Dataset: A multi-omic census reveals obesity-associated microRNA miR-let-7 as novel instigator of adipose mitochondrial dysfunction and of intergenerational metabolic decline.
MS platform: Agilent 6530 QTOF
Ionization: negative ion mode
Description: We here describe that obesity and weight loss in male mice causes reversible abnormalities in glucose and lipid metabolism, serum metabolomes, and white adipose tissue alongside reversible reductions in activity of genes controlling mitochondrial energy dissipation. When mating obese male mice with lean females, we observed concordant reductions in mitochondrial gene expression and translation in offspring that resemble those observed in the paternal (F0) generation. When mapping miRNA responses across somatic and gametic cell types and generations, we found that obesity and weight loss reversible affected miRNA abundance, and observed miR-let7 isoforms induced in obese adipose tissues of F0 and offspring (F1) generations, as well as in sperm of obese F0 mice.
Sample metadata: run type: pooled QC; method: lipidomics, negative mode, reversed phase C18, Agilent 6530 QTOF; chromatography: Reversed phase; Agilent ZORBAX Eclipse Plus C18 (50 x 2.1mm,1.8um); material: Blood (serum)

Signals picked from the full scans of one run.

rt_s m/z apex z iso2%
435 572.431 1.8e3 - -
435 430.156 1.1e3 - -
435 710.627 2.0e3 1 -
435 403.004 1.3e3 - -
436 709.605 1.1e3 - -
436 240.978 1.1e3 - -
436 101.002 2.2e3 - -
436 155.002 2.1e3 - -
436 283.032 1.8e3 - -
436 335.036 1.4e3 - -
437 537.016 1.6e3 - -
437 482.150 1.2e3 - -
437 708.612 2.2e3 - -
437 288.022 1.5e3 - -
437 664.586 1.4e3 1 -
438 806.603 2.7e3 1 -
438 886.696 2.9e3 1 -
438 1037.712 2.4e3 1 -
438 619.582 1.8e3 - -
438 1119.715 1.3e3 - -
439 697.544 1.9e3 1 -
439 983.009 1.8e3 - -
439 965.998 1.6e3 - -
439 297.083 1.2e3 - -
439 916.707 1.9e3 1 -
439 957.692 1.4e3 - -
439 401.134 1.4e3 - -
440 942.687 1.6e3 1 -
440 179.056 1.4e3 - -
440 288.018 1.3e3 - -
440 918.718 1.3e3 1 -
440 1201.726 1.1e3 - -
440 283.036 2.0e3 - -
440 221.001 1.5e3 - -
440 970.715 1.3e3 1 -
441 217.122 2.5e3 - -
441 835.647 1.5e3 - -
441 878.672 1.3e3 1 -
441 520.907 1.3e3 - -
441 864.663 2.2e3 1 -
441 889.709 1.2e3 - -
442 138.020 1.5e3 - -
442 203.028 1.3e3 - -
442 311.169 1.2e3 - -
442 447.031 1.2e3 - -
442 233.030 2.1e3 - -
442 792.862 1.3e3 - -
442 195.085 1.2e3 - -
443 341.111 2.4e3 - -
443 169.064 1.1e3 - -
443 155.001 2.1e3 - -
443 403.003 1.3e3 - -
444 202.033 1.3e3 - -
444 782.622 1.6e3 1 -
444 656.886 1.5e3 - -
444 792.857 1.2e3 - -
445 155.006 1.9e3 - -
445 737.593 1.4e3 1 -
445 225.016 1.3e3 - -
446 223.140 2.1e3 - -
446 966.004 1.2e3 - -
446 280.980 1.3e3 - -
447 655.574 3.4e3 - -
447 130.943 1.3e3 - -
447 657.562 1.8e3 - -
447 297.083 1.5e3 - -
447 221.003 1.4e3 - -
447 423.137 1.1e3 - -
448 358.999 1.6e3 - -
448 669.004 1.2e3 - -
448 240.096 1.1e3 - -
448 219.006 1.6e3 - -
448 321.004 1.4e3 - -
448 423.145 1.2e3 - -
449 754.624 1.3e3 - -
449 684.615 1.2e3 1 -
449 367.000 1.1e3 - -
449 283.036 1.8e3 - -
449 798.594 1.6e3 - -
449 799.599 1.3e3 - -
449 840.605 1.1e3 1 -
450 723.564 2.9e3 - -
450 358.996 1.4e3 - -
450 729.640 1.3e3 - -
450 730.620 1.3e3 - -
450 707.597 3.3e3 1 -
450 682.581 3.3e3 1 -
450 734.623 1.6e3 1 -
450 159.078 1.3e3 - -
451 337.231 1.4e3 - -
451 203.027 1.4e3 - -
451 531.001 1.1e3 - -
451 335.034 1.5e3 - -
451 280.980 1.5e3 - -
451 397.226 1.4e3 - -
451 240.979 1.1e3 - -
452 217.122 2.4e3 - -
452 669.604 2.3e3 - -
452 269.245 1.2e3 - -
452 695.003 1.1e3 - -
453 223.140 2.1e3 - -
453 652.597 1.4e3 - -
453 669.009 1.3e3 - -
453 305.216 1.9e3 - -
453 724.993 1.1e3 - -
454 754.651 2.4e3 1 -
454 606.581 1.7e3 - -
454 825.611 1.3e3 - -
454 197.963 1.3e3 - -
454 669.589 2.6e3 - -
454 651.603 1.4e3 - -
454 696.622 1.2e3 - -
455 784.662 1.6e3 1 -
455 703.602 1.6e3 - -
455 824.610 1.9e3 - -
456 670.578 1.7e3 - -
456 155.001 2.3e3 - -
456 197.049 2.1e3 - -
456 253.032 1.4e3 - -
457 353.200 1.9e3 - -
457 423.420 2.1e3 - -
457 746.592 1.9e3 - -
457 444.984 1.3e3 - -
457 696.610 1.3e3 - -
457 423.144 1.1e3 - -
458 441.000 1.1e3 - -
458 808.627 2.2e3 1 -
458 485.006 1.4e3 - -
459 892.684 2.1e3 1 -
459 695.605 1.8e3 - -
459 632.596 1.4e3 - -
459 179.059 1.2e3 - -
459 239.001 1.1e3 - -
460 930.726 2.5e3 1 37
460 856.688 2.5e3 1 -
460 810.991 1.3e3 - -
460 417.036 1.3e3 - -
460 195.084 1.2e3 - -
460 938.693 1.2e3 - -
461 869.660 1.2e3 - -
461 287.993 1.2e3 - -
461 984.741 3.2e3 1 -
461 875.689 1.6e3 - -
461 203.104 1.1e3 - -
462 101.004 2.0e3 - -
462 202.032 1.4e3 - -
462 567.011 1.2e3 - -
463 340.125 1.4e3 - -
463 531.002 1.3e3 - -
463 401.132 1.1e3 - -
463 960.743 2.6e3 1 -
463 422.134 2.3e3 - -
463 155.003 2.1e3 - -
464 269.089 1.5e3 - -
464 382.012 1.6e3 - -
464 311.169 1.4e3 - -
465 283.034 1.9e3 - -
465 138.021 1.6e3 - -
465 986.751 1.4e3 - -
465 423.138 1.2e3 - -
465 113.071 2.5e3 - -
465 449.000 1.8e3 - -
465 669.605 1.2e3 - -
466 219.005 1.5e3 - -
466 746.616 1.3e3 - -
466 225.013 1.2e3 - -
466 526.986 1.2e3 - -
466 403.122 1.1e3 - -
466 280.980 1.6e3 - -
466 203.027 1.5e3 - -
466 983.008 1.5e3 - -
466 822.644 1.3e3 1 -
467 718.612 1.6e3 - -
467 520.907 1.5e3 - -
467 745.629 1.3e3 - -
467 118.969 1.3e3 - -
467 269.089 1.6e3 - -
467 772.659 1.5e3 1 -
467 181.070 1.5e3 - -
467 253.030 1.1e3 - -
468 197.050 1.8e3 - -
468 796.630 1.3e3 1 -
468 269.246 1.2e3 - -
468 319.230 1.2e3 - -
468 832.626 1.1e3 - -
468 217.121 2.4e3 - -
468 744.629 1.7e3 - -
468 134.046 1.2e3 - -
468 294.181 1.2e3 - -
468 650.606 1.1e3 - -
468 602.978 1.1e3 - -
469 715.624 2.8e3 1 22
469 668.607 2.2e3 - -
469 277.184 2.1e3 - -
469 742.652 1.7e3 - -
469 234.978 1.4e3 - -
469 401.138 1.2e3 - -
469 719.615 1.2e3 - -
469 1010.757 2.7e3 1 -
469 305.215 2.4e3 1 -
469 309.174 2.4e3 - -
469 121.034 1.6e3 - -
469 367.000 1.2e3 - -
469 691.602 1.1e3 - -
470 986.757 2.7e3 - -
470 321.001 1.8e3 - -
470 376.098 1.6e3 - -
470 288.026 1.4e3 - -
470 241.217 1.4e3 - -
470 744.995 1.1e3 - -
470 256.236 2.1e3 - -
470 227.201 1.4e3 - -
471 987.761 2.2e3 - -
471 337.231 1.7e3 - -
471 696.620 1.2e3 - -
472 738.657 2.5e3 1 -
472 283.032 2.0e3 - -
472 742.643 1.6e3 - -
472 447.032 1.2e3 - -
472 225.024 1.2e3 - -
472 751.007 1.2e3 - -
473 656.874 1.7e3 - -
473 241.217 1.2e3 - -
473 678.632 1.1e3 - -
473 155.001 2.2e3 - -
473 197.051 1.9e3 - -
473 470.032 1.6e3 - -
473 269.243 1.4e3 - -
473 684.976 1.1e3 - -
474 138.018 1.6e3 - -
474 238.999 1.3e3 - -
474 365.026 1.2e3 - -
474 155.029 1.2e3 - -
475 113.072 2.5e3 - -
476 202.986 1.1e3 - -
476 101.003 1.6e3 - -
476 179.056 1.6e3 - -
476 567.010 1.1e3 - -
477 397.223 1.1e3 - -
477 628.021 1.5e3 - -
477 337.233 1.3e3 - -
478 649.012 1.1e3 - -
478 440.998 1.1e3 - -
478 335.034 1.6e3 - -
479 340.125 1.2e3 - -
479 202.031 1.4e3 - -
479 447.036 1.2e3 - -
480 101.000 2.0e3 - -
480 118.970 1.6e3 - -
480 297.082 1.5e3 - -
480 337.228 1.4e3 - -
481 155.005 2.0e3 - -
481 305.215 2.3e3 1 -
481 225.019 1.4e3 - -
481 765.625 1.2e3 - -
481 423.135 1.2e3 - -
482 276.992 2.7e3 - -
482 321.006 1.7e3 - -
482 155.029 1.4e3 - -
482 146.972 1.1e3 - -
482 867.005 1.1e3 - -
483 269.244 1.1e3 - -
483 421.158 1.7e3 - -
483 179.059 1.4e3 - -
484 722.664 2.5e3 - -
484 321.002 1.6e3 - -
484 225.015 1.5e3 - -
484 546.019 1.4e3 - -
485 685.606 3.2e3 1 -
485 723.666 1.4e3 - -
485 234.976 1.3e3 - -
485 737.625 1.2e3 - -
486 101.019 1.4e3 - -
486 352.213 1.1e3 - -
486 269.246 1.2e3 - -
487 155.002 2.1e3 - -
487 159.076 1.6e3 - -
488 217.122 2.8e3 - -
488 664.624 2.2e3 1 -
488 223.140 2.2e3 - -
488 786.674 1.6e3 1 -
488 118.972 1.3e3 - -
488 732.631 1.1e3 - -
489 756.667 2.7e3 1 -
489 220.997 1.7e3 - -
489 320.999 1.6e3 - -
489 282.251 1.5e3 - -
489 130.944 1.4e3 - -
489 782.654 1.3e3 - -
489 753.678 2.4e3 1 -
489 826.623 2.0e3 1 -
489 762.622 1.7e3 1 -
489 705.617 1.6e3 - -
489 958.967 1.2e3 - -
490 710.641 2.2e3 - -
490 219.006 1.6e3 - -
490 269.090 1.4e3 - -
490 711.632 1.4e3 - -
491 692.649 1.4e3 - -
491 806.649 1.4e3 - -
491 340.125 1.4e3 - -
491 307.026 1.1e3 - -
491 701.020 1.5e3 - -
491 401.136 1.2e3 - -
492 724.647 2.7e3 - -
492 240.097 1.1e3 - -
493 240.977 1.3e3 - -
493 160.059 1.1e3 - -
493 988.774 3.2e3 - -
493 725.644 1.6e3 - -
493 449.003 1.6e3 - -
494 155.029 1.4e3 - -
494 662.994 1.1e3 - -
494 155.001 2.1e3 - -
494 695.000 1.6e3 - -
494 989.777 2.3e3 1 -
494 221.001 1.4e3 - -
494 423.141 1.4e3 - -
494 202.032 1.3e3 - -
495 587.002 1.4e3 - -
495 720.649 1.3e3 - -
495 321.004 1.6e3 - -
495 253.032 1.6e3 - -
495 297.083 1.3e3 - -
496 430.156 1.1e3 - -
497 403.119 1.4e3 - -
497 195.082 1.3e3 - -
497 567.013 1.2e3 - -
497 792.862 2.7e3 - -
497 276.992 2.5e3 - -
497 656.890 2.1e3 - -
497 928.834 1.6e3 - -
497 384.934 1.3e3 - -
497 1079.976 1.3e3 - -
497 98.941 1.2e3 - -
497 777.006 1.1e3 - -
498 155.003 2.3e3 - -
498 983.002 1.7e3 - -
498 101.003 2.3e3 - -
498 697.636 1.6e3 - -
498 806.992 1.1e3 - -
499 220.999 1.8e3 - -
499 181.071 1.3e3 - -
499 1015.793 1.3e3 - -
499 1038.789 1.1e3 1 -
500 160.977 1.9e3 - -
500 233.029 1.6e3 - -
500 669.005 1.5e3 - -
500 440.997 1.5e3 - -
500 269.244 1.2e3 - -
501 737.682 1.9e3 - -
501 983.008 1.8e3 - -
501 179.057 1.5e3 - -
501 1037.002 1.1e3 - -
501 365.031 1.6e3 - -
501 523.006 1.3e3 - -
501 520.907 1.2e3 - -
502 520.967 1.2e3 - -
502 477.467 1.7e3 1 -
502 280.978 1.6e3 - -
502 485.007 1.5e3 - -
502 297.081 1.3e3 - -
502 744.995 1.2e3 - -
503 736.680 3.2e3 - -
503 746.642 1.4e3 - -
503 288.018 1.4e3 - -
503 773.660 1.1e3 - -
503 403.122 1.2e3 - -
504 697.650 2.6e3 1 -
504 197.048 1.9e3 - -
504 174.004 1.6e3 - -
504 375.178 1.6e3 - -
504 672.601 1.5e3 1 47
504 307.025 1.4e3 - -
504 219.004 1.4e3 - -
504 146.970 1.3e3 - -
504 699.630 1.1e3 - -
504 741.679 1.7e3 - -
504 311.170 1.3e3 - -
504 202.031 1.2e3 - -
505 160.975 1.8e3 - -
505 159.077 1.7e3 - -
505 794.649 1.4e3 - -
505 824.659 1.4e3 1 -
505 716.632 1.4e3 1 55
505 682.637 1.2e3 - -
506 288.027 1.4e3 - -
506 579.393 1.8e3 - -
506 678.637 1.3e3 1 -
507 740.675 3.2e3 - -
507 680.646 2.5e3 1 -
507 382.013 2.3e3 - -
507 710.024 1.1e3 - -
507 297.085 1.4e3 - -
507 766.689 1.2e3 1 48
508 447.030 1.5e3 - -
508 195.085 1.2e3 - -
509 401.137 1.2e3 - -
509 130.947 1.2e3 - -
509 101.000 1.5e3 - -
